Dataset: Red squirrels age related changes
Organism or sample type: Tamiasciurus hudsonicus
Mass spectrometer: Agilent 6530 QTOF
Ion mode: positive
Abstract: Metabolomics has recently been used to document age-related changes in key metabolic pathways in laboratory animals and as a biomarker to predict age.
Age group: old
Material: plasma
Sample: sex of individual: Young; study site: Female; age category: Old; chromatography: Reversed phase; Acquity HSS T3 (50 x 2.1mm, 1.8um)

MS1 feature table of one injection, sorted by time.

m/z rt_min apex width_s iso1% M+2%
223.136 9.60 2.5e3 4 - -
184.995 9.62 3.0e3 3 - -
211.094 9.65 3.6e3 10 - -
209.080 9.67 1.2e4 5 - -
169.086 9.67 4.5e3 6 - -
116.029 9.67 3.1e3 330 - -
184.996 9.67 2.6e3 4 - -
795.873 9.68 3.8e3 5 80 -
151.076 9.68 2.5e3 6 - -
745.348 9.73 8.0e3 4 76 -
184.994 9.79 2.8e3 11 - -
203.066 9.80 2.9e3 5 - -
184.994 9.98 3.0e3 24 - -
199.129 10.07 7.1e3 6 - -
313.198 10.12 5.1e3 5 20 -
199.096 10.18 2.6e3 9 - -
520.334 10.22 6.9e3 4 26 8
503.306 10.22 5.4e3 4 27 -
107.070 10.23 2.8e3 8 - -
163.133 10.24 1.3e4 5 9 -
107.029 10.25 2.7e3 103 - -
507.040 10.28 2.9e3 5 - -
220.137 10.29 9.7e3 5 17 -
203.110 10.29 3.8e3 5 14 -
630.813 10.37 4.4e3 4 69 -
207.160 10.39 6.7e3 5 14 -
131.108 10.39 3.3e3 5 - -
313.200 10.39 2.7e3 5 - -
131.108 10.53 2.6e3 3 - -
207.158 10.53 5.2e3 5 - -
285.133 10.57 4.5e3 5 18 -
245.140 10.57 2.8e3 4 21 -
130.065 10.61 5.3e3 6 - -
212.069 10.61 4.4e3 6 - -
172.076 10.62 2.9e3 6 - -
189.079 10.62 2.7e3 7 - -
227.126 10.66 3.9e3 6 - -
184.994 10.66 3.5e3 32 - -
497.143 10.71 1.3e4 5 27 9
492.188 10.71 3.6e3 5 26 -
